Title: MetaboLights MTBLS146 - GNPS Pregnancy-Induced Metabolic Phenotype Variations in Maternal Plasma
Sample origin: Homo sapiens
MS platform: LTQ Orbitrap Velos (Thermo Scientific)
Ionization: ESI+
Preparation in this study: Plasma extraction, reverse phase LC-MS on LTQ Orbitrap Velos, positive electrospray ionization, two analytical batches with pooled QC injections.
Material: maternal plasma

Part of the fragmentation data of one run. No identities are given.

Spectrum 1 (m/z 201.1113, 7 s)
183.1113: 100
173.0784: 4
169.0248: 12
147.1491: 6
129.0786: 100
111.0770: 29

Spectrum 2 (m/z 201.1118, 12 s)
183.1077: 100
173.0486: 5
169.0402: 18
154.9822: 4
147.0357: 6
129.0685: 98
111.0822: 29
101.1164: 4

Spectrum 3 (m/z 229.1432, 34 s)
211.1559: 100
193.1074: 10
147.1085: 43
129.1027: 36
111.0952: 7

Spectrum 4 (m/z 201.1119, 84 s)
183.0929: 100
169.0114: 9
147.1051: 6
129.0725: 95
111.0840: 27
101.1087: 4

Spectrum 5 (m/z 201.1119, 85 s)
183.0819: 98
169.0314: 10
147.0421: 8
129.0656: 100
111.0720: 29

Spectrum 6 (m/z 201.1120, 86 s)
183.1127: 100
169.0006: 13
154.9649: 5
147.0977: 7
129.0712: 99
111.1110: 29

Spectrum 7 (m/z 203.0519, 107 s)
185.1281: 9
143.0467: 100
113.1264: 5
83.0237: 9
80.9700: 11

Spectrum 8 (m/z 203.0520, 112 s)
185.1713: 47
158.2827: 4
143.1885: 100
113.1744: 19

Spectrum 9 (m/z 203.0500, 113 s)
184.9926: 56
143.0705: 100

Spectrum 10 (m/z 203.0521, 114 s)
185.0821: 66
175.1286: 12
172.9978: 9
143.0445: 100
120.1555: 4
116.0184: 4
113.1168: 10

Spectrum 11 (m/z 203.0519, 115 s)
185.1408: 43
172.2136: 8
158.1260: 74
143.0779: 100
121.0770: 16
116.1404: 49
115.0542: 13
113.0430: 30
112.0403: 7
83.1051: 15

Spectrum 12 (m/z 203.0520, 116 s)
185.0899: 13
175.1642: 7
158.1940: 91
143.0249: 30
133.1579: 25
116.0696: 100
115.1038: 34
83.0477: 5

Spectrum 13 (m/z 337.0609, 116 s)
293.1616: 12
291.1230: 15
279.1365: 61
275.0927: 5
247.1458: 95
233.0976: 22
221.1029: 13
217.0668: 67
204.0273: 71
203.0874: 100
178.0333: 5
175.0732: 24
138.0917: 6
132.0471: 8

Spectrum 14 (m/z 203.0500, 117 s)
185.0861: 8
175.0916: 4
172.0997: 100
159.1092: 6
158.1043: 100
143.0584: 15
133.0829: 49
116.1028: 60

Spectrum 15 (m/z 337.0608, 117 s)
293.1513: 12
291.1480: 14
279.1622: 65
275.1518: 7
247.1191: 89
233.1072: 20
221.1248: 12
217.1048: 63
204.0377: 70
203.1039: 100
175.0996: 23
146.0634: 4
138.1313: 8
132.0663: 8

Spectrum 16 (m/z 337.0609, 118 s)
293.1656: 11
291.1312: 15
279.1488: 61
275.1310: 7
247.1282: 92
233.0995: 21
221.1233: 12
217.0993: 65
204.0289: 71
203.1154: 100
175.0830: 23
146.1238: 5
138.0979: 7
132.0514: 8

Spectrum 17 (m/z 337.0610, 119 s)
293.1175: 11
291.0992: 13
279.1321: 61
275.1327: 7
247.1165: 92
233.0987: 18
221.1748: 12
217.0791: 62
204.0313: 72
203.1063: 100
178.0536: 4
175.0721: 22
138.1401: 7
132.0493: 8

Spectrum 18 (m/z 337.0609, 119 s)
293.1627: 12
291.1578: 13
279.1403: 61
275.1079: 6
247.1313: 94
233.0846: 20
221.0936: 11
217.0763: 65
204.0453: 74
203.1031: 100
177.9821: 5
175.0759: 25
138.1102: 6
132.0511: 7

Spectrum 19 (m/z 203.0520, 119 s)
186.1743: 7
185.1489: 27
175.1005: 6
172.1616: 100
158.1612: 65
143.0580: 21
133.1500: 39
126.1633: 15
116.0883: 40
100.1161: 18

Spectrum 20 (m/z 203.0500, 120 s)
186.0696: 9
185.1191: 62
175.1588: 13
172.0848: 100
167.0550: 7
158.0835: 69
143.0808: 45
133.1721: 53
125.9790: 17
125.1408: 18
116.0826: 54
115.0505: 35
112.9960: 14
102.0546: 7

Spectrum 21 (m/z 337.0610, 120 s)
293.1573: 13
291.1339: 15
279.1383: 64
275.1415: 8
247.1137: 92
233.0805: 20
221.1711: 11
217.0688: 64
204.0239: 74
203.1052: 100
175.0738: 24
146.0381: 4
138.1715: 6
132.0141: 7

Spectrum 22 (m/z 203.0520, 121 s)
194.8266: 4
185.0946: 53
175.1736: 5
172.0883: 100
159.1510: 6
149.1972: 5
142.9968: 67
126.1419: 16
115.1215: 13
113.0045: 9
83.1080: 6

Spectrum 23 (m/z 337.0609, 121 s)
293.1895: 12
291.1245: 16
279.1229: 67
275.1195: 7
247.1026: 92
233.1077: 19
221.0952: 12
217.0782: 64
204.0361: 69
203.0736: 100
175.0832: 26
146.0917: 4
138.0704: 6
132.0464: 7

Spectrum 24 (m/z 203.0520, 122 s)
186.1924: 18
185.1192: 83
175.1559: 13
172.2009: 82
160.1936: 11
159.1093: 9
158.2045: 55
144.0191: 7
143.0965: 100
130.1341: 19
126.1408: 7
116.0478: 64
115.1123: 66
113.0738: 5

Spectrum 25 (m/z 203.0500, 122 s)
185.0821: 66
172.1826: 41
158.1289: 16
143.0625: 100
125.0865: 4
83.0486: 5

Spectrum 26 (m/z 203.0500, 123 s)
185.1534: 63
174.9794: 6
172.1651: 100
158.1014: 38
143.0320: 73
140.1822: 4
133.1614: 19
126.1004: 9
125.1337: 5
113.0328: 5
83.0585: 9

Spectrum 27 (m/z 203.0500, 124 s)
188.0827: 4
186.2077: 33
185.1324: 95
175.0637: 8
172.1986: 71
170.9666: 5
159.0152: 6
158.1938: 55
157.1595: 9
143.0842: 100
126.1653: 9
115.0540: 6
114.0906: 4

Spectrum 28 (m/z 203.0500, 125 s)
186.1670: 27
185.1393: 45
175.1257: 9
172.2221: 100
157.0121: 9
143.1025: 50
133.1507: 20
131.1519: 6
130.1334: 5
125.1673: 6
113.1527: 11
105.1370: 5

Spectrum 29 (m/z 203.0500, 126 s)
185.0867: 74
175.1301: 14
172.1335: 91
158.9125: 4
158.1371: 49
143.0920: 100
133.1180: 35
132.0490: 6
126.1338: 15
116.1499: 52
115.0452: 12
114.1223: 5
100.1361: 25
79.0204: 5

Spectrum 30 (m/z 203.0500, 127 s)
188.1857: 7
186.1663: 57
185.1145: 96
175.0140: 6
167.1378: 11
159.0759: 21
158.1962: 94
143.0460: 100
141.1689: 4
133.1608: 28
130.1745: 4
118.0421: 5
113.1386: 15
83.0888: 7

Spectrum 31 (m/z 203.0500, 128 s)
186.2321: 9
185.1528: 100
175.0573: 15
172.1766: 39
160.0983: 9
158.1855: 53
143.1234: 61
126.1548: 16
115.1392: 19

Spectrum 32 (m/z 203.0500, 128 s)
186.0915: 4
185.1257: 100
175.1906: 9
172.1576: 58
170.9191: 5
159.1171: 15
158.1857: 41
143.0648: 74
133.1234: 30
116.1304: 44
113.1425: 21
99.1080: 5
88.1173: 21
83.0589: 8

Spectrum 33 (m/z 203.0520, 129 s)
185.1498: 54
175.1662: 15
172.1175: 59
161.0201: 14
159.1399: 29
158.1587: 81
143.1485: 100
133.1773: 36
130.1665: 16
126.1306: 32
125.1432: 12
116.1138: 64
114.9871: 40
113.1494: 11

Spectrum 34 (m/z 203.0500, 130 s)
186.1692: 15
185.1025: 69
172.1999: 100
159.0202: 14
158.0903: 86
150.1493: 13
143.1178: 95
133.1659: 63
126.1460: 22
116.1576: 49
115.1274: 17
113.0213: 8
100.0497: 74
70.9301: 10

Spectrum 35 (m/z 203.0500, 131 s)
185.0591: 100
175.0022: 10
172.1478: 89
160.0984: 5
158.0480: 79
150.1318: 7
143.0351: 74
133.0552: 49
130.0894: 6
126.0757: 35
119.1273: 4
116.1185: 60
115.1532: 21

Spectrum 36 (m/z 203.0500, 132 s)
186.1642: 22
185.0872: 100
175.1282: 6
172.1312: 99
159.1059: 10
158.0815: 60
143.0819: 79
126.1310: 25
116.0832: 56
88.1250: 28

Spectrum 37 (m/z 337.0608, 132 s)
293.1411: 11
291.1064: 11
279.1202: 64
275.0922: 7
247.1003: 92
233.0891: 21
221.0915: 12
217.0867: 66
204.0187: 73
203.0811: 100
175.0821: 26
146.0256: 5
138.0813: 9
132.0299: 8

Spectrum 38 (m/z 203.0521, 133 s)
186.0805: 9
185.1070: 44
175.0930: 30
172.1393: 100
160.1257: 10
158.1342: 57
145.0287: 10
143.9064: 5
143.1270: 69
133.1633: 40
132.0901: 17
127.1203: 7
123.0450: 5
116.0933: 77

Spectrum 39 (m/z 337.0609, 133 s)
293.1789: 11
291.1144: 10
279.1617: 63
275.1386: 7
247.1275: 91
233.1101: 21
221.1019: 11
217.0861: 66
204.0322: 71
203.1151: 100
175.0925: 25
146.0652: 5
138.1275: 7
132.0475: 7

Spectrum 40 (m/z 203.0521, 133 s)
186.1581: 27
185.1776: 100
175.0385: 34
172.1780: 86
161.1174: 9
160.0468: 15
143.8811: 7
143.1098: 51
127.1668: 5
116.1065: 40

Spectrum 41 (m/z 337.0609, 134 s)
293.1064: 13
291.0780: 9
279.1159: 60
275.0730: 6
247.1046: 89
233.0440: 19
221.0559: 12
217.0406: 63
204.0015: 68
203.0846: 100
175.0703: 22
146.0320: 4
138.0706: 7
131.9958: 8

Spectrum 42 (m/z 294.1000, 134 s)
248.1256: 13
247.1848: 5
161.0975: 87
160.1148: 100
133.1186: 11
132.1211: 17

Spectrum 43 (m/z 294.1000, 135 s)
248.1054: 9
247.0965: 8
161.0404: 57
160.0603: 100
133.0729: 7
132.0527: 16

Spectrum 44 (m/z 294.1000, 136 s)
248.1821: 10
247.1729: 7
161.0810: 64
160.0916: 100
133.1167: 8
132.1197: 17

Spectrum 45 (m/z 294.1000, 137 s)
248.1732: 11
247.1878: 7
161.0698: 73
160.1288: 100
133.1162: 9
132.0989: 19

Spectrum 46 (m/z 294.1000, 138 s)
248.1518: 7
247.1469: 7
161.0736: 53
160.0989: 100
133.1033: 6
132.1197: 17

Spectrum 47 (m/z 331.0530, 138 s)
313.3045: 9
287.0942: 100
273.0642: 5
269.0454: 26
225.0383: 13

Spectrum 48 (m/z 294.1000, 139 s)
248.1465: 9
247.1765: 7
161.0866: 64
160.0683: 100
133.1084: 8
132.0879: 17

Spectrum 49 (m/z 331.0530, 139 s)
287.1155: 100
269.1301: 31
225.1159: 11

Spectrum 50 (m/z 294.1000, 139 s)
248.1360: 12
247.1635: 6
161.0734: 78
160.0629: 100
133.0898: 11
132.1037: 19

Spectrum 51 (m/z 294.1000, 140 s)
248.1422: 9
247.1374: 6
161.0531: 61
160.0782: 100
133.0704: 7
132.0824: 18

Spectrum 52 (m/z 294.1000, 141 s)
248.1032: 13
247.1529: 6
161.0406: 78
160.0715: 100
133.0875: 10
132.1009: 19

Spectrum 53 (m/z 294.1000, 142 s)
248.1492: 12
247.1342: 6
161.0653: 78
160.0928: 100
133.0954: 9
132.0827: 17

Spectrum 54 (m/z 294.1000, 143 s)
248.1187: 7
247.1479: 7
161.0483: 54
160.0616: 100
133.0968: 7
132.0985: 16

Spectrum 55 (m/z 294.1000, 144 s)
248.1120: 11
247.1366: 7
161.0417: 73
160.0705: 100
133.1080: 10
132.0805: 19

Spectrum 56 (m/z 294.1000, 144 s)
248.1248: 7
247.1354: 7
161.0421: 55
160.0834: 100
133.0647: 7
132.0802: 17

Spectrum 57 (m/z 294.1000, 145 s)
248.1130: 9
247.0743: 7
161.0575: 68
160.0683: 100
133.0782: 8
132.0802: 18

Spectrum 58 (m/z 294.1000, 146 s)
248.1277: 10
247.1225: 6
161.0359: 67
160.0475: 100
133.0847: 8
132.0823: 18

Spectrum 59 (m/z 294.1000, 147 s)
248.1521: 10
247.1599: 6
161.1043: 70
160.0997: 100
133.1116: 9
132.0855: 18

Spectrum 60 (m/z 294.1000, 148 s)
248.1583: 11
247.1728: 6
161.0982: 72
160.1159: 100
133.1042: 10
132.1293: 18

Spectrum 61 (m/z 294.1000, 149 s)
248.1683: 9
247.1351: 7
161.0701: 71
160.0540: 100
133.0741: 9
132.0885: 18

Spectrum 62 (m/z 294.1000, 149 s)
248.1540: 8
247.1569: 8
161.0698: 55
160.0980: 100
133.0966: 6
132.1023: 18

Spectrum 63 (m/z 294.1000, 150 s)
248.1339: 12
247.1372: 6
161.0512: 79
160.0997: 100
133.0826: 11
132.0914: 17

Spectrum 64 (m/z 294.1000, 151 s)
248.1368: 12
247.1562: 6
161.0935: 79
160.1006: 100
133.1233: 10
132.1101: 19

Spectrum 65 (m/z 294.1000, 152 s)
248.1295: 9
247.1998: 8
161.0802: 58
160.0869: 100
133.0904: 7
132.1111: 17

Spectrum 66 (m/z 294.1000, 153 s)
248.1503: 10
247.1883: 8
161.0583: 61
160.0620: 100
133.1031: 7
132.0894: 18

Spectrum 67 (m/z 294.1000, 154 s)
248.1149: 12
247.1257: 6
161.0587: 75
160.1008: 100
133.0899: 10
132.1091: 18

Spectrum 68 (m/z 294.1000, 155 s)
248.1401: 10
247.1144: 7
161.0375: 68
160.0643: 100
133.0957: 10
132.0685: 17

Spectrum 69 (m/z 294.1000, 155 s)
248.1089: 12
247.0856: 6
161.0462: 73
160.0788: 100
133.0844: 9
132.0896: 18

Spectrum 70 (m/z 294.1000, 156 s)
248.0844: 12
247.1172: 6
161.0321: 80
160.0718: 100
133.0844: 10
132.0817: 17

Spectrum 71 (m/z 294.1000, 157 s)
248.1183: 11
247.0937: 6
161.0366: 82
160.0563: 100
133.0792: 10
132.0821: 19

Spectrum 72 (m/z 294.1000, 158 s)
248.1785: 9
247.1744: 6
161.0804: 58
160.0846: 100
133.0966: 8
132.0998: 18

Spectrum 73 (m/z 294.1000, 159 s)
248.1596: 14
247.1620: 5
161.0984: 96
160.1194: 100
133.1195: 12
132.1213: 19

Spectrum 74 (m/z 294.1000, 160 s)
248.1453: 13
247.1202: 6
161.0299: 77
160.0628: 100
133.0781: 10
132.1001: 19

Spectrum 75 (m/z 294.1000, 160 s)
248.1499: 9
247.1379: 7
161.0764: 62
160.0562: 100
133.0969: 9
132.1054: 17

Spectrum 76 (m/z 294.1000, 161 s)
248.1734: 7
247.1461: 7
161.0868: 46
160.1120: 100
133.0920: 6
132.1111: 18

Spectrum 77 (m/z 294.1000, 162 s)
248.1605: 9
247.2015: 6
161.0568: 62
160.0800: 100
133.0933: 9
132.1182: 16

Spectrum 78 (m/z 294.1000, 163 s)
248.1313: 10
247.1226: 7
161.0760: 60
160.0584: 100
133.1054: 8
132.0918: 18

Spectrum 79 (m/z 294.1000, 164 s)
248.0930: 10
247.1028: 8
161.0551: 62
160.0560: 100
133.1449: 8
132.0755: 18

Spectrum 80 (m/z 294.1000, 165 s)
248.1577: 11
247.1521: 6
161.0434: 76
160.0712: 100
133.1695: 11
132.0725: 20

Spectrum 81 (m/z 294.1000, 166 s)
248.1358: 8
247.1436: 8
161.0536: 51
160.0756: 100
133.0732: 7
132.1033: 18

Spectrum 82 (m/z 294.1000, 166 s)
248.1479: 8
247.1239: 7
161.0365: 60
160.0538: 100
133.0782: 7
132.0728: 17

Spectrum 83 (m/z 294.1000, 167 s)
248.1504: 8
247.1075: 7
161.0490: 51
160.0676: 100
133.0715: 7
132.0728: 17

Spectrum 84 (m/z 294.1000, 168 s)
248.1476: 12
247.1502: 7
161.0720: 76
160.0857: 100
133.1457: 10
132.1017: 18

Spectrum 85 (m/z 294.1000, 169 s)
248.1562: 10
247.1810: 7
161.0809: 70
160.0945: 100
133.0984: 9
132.1185: 18

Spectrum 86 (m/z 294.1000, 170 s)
248.1526: 11
247.1918: 6
161.0776: 74
160.1157: 100
133.1008: 9
132.1323: 16

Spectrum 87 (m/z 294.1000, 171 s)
248.1380: 12
247.1162: 7
161.0496: 77
160.0586: 100
133.1030: 10
132.0860: 20

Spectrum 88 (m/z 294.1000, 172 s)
248.1416: 11
247.1191: 7
161.0733: 67
160.1090: 100
133.1220: 9
132.0740: 18

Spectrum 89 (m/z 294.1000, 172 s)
248.1726: 12
247.1171: 6
161.0633: 74
160.1022: 100
133.1135: 9
132.1219: 18

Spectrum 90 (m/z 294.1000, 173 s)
248.1259: 11
247.0988: 7
161.0846: 65
160.0895: 100
133.1104: 8
132.1258: 18

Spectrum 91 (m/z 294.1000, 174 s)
248.1140: 11
247.0940: 7
161.0444: 67
160.0670: 100
133.0798: 8
132.0998: 17
